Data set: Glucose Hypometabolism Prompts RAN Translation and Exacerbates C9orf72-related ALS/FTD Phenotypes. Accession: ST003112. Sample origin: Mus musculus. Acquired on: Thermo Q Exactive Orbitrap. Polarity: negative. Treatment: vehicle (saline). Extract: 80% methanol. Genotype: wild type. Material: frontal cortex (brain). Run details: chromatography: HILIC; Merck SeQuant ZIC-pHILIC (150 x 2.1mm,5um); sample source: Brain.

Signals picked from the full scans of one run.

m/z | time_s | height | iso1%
160.061 | 434 | 4.4e5 | 7
89.024 | 440 | 1.4e6 | -
233.030 | 442 | 1.4e6 | -
347.025 | 442 | 3.5e5 | 15
173.009 | 445 | 1.9e6 | 7
190.036 | 445 | 6.6e5 | 7
142.998 | 445 | 6.3e5 | -
99.009 | 445 | 6.0e5 | -
111.009 | 445 | 5.6e5 | -
358.045 | 445 | 3.3e5 | 11
166.018 | 446 | 2.8e6 | 4
129.019 | 446 | 1.8e6 | 6
226.996 | 447 | 2.7e6 | 6
89.024 | 447 | 1.3e6 | -
112.988 | 449 | 5.8e5 | -
203.082 | 450 | 9.2e5 | 13
242.078 | 450 | 8.6e5 | 11
208.986 | 450 | 4.3e5 | -
254.015 | 451 | 2.3e6 | 7
103.040 | 451 | 2.0e6 | 6
236.005 | 451 | 5.8e5 | 7
181.050 | 453 | 9.1e5 | 10
223.082 | 453 | 5.5e5 | 9
340.070 | 453 | 3.2e5 | 11
148.044 | 454 | 3.2e6 | 6
101.024 | 455 | 5.5e5 | -
119.035 | 459 | 5.2e6 | -
178.018 | 460 | 4.9e5 | 6
160.061 | 462 | 4.9e5 | 7
243.062 | 462 | 4.5e5 | 9
89.024 | 463 | 4.1e6 | -
89.024 | 470 | 1.1e8 | 2
89.002 | 472 | 1.0e6 | -
187.042 | 475 | 7.6e7 | 7
186.045 | 475 | 1.9e7 | 2
221.012 | 475 | 1.7e6 | 6
288.986 | 475 | 1.3e6 | -
115.021 | 475 | 6.4e5 | -
89.024 | 476 | 4.0e8 | 3
171.027 | 476 | 1.3e6 | 7
263.041 | 476 | 3.6e5 | -
119.035 | 477 | 4.3e6 | -
179.056 | 477 | 2.1e6 | 7
187.048 | 477 | 1.1e6 | 22
87.009 | 477 | 9.7e5 | -
201.038 | 477 | 8.2e5 | -
103.040 | 477 | 7.9e5 | -
187.033 | 477 | 4.3e5 | -
281.051 | 477 | 3.7e5 | 12
89.047 | 478 | 1.2e6 | 6
270.975 | 478 | 6.3e5 | -
287.989 | 478 | 3.3e5 | -
89.024 | 481 | 3.9e8 | 0
114.056 | 482 | 6.4e5 | -
89.027 | 483 | 6.5e6 | 4
89.027 | 483 | 2.7e6 | 10
89.028 | 483 | 1.6e6 | -
116.072 | 486 | 4.3e6 | 6
89.024 | 488 | 1.8e8 | -
128.035 | 488 | 3.7e6 | -
155.002 | 488 | 1.9e6 | -
114.056 | 489 | 2.4e6 | 6
282.084 | 491 | 9.0e5 | 13
89.048 | 491 | 3.0e5 | -
116.035 | 492 | 3.5e5 | -
101.024 | 493 | 5.9e5 | -
130.087 | 493 | 5.8e5 | -
217.083 | 494 | 9.8e5 | 10
217.003 | 494 | 7.4e5 | -
89.024 | 495 | 9.1e7 | -
151.061 | 495 | 1.0e6 | 6
130.087 | 499 | 5.9e5 | 8
141.017 | 500 | 4.4e6 | -
152.002 | 500 | 2.0e6 | 3
142.998 | 500 | 4.7e5 | -
89.024 | 502 | 6.5e7 | 3
128.035 | 502 | 2.4e7 | 0
155.002 | 502 | 2.0e6 | -
129.039 | 502 | 1.3e6 | 3
304.035 | 502 | 3.2e5 | 10
151.026 | 503 | 2.1e7 | 5
320.062 | 503 | 2.5e6 | 13
302.051 | 503 | 1.4e6 | -
280.068 | 503 | 1.4e6 | 12
210.038 | 503 | 3.3e5 | 10
169.017 | 503 | 3.2e5 | -
303.060 | 503 | 3.1e5 | 11
302.000 | 504 | 7.4e5 | -
155.002 | 508 | 2.1e6 | -
155.010 | 508 | 1.9e6 | 5
111.020 | 508 | 7.9e5 | 5
220.119 | 510 | 1.0e6 | 11
111.020 | 511 | 6.6e5 | 6
214.022 | 511 | 5.2e5 | 7
146.082 | 511 | 4.0e5 | 7
89.024 | 513 | 3.6e7 | -
222.134 | 515 | 3.1e6 | 11
187.072 | 515 | 1.6e6 | 7
190.035 | 515 | 5.6e5 | 7
281.107 | 515 | 3.1e5 | 13
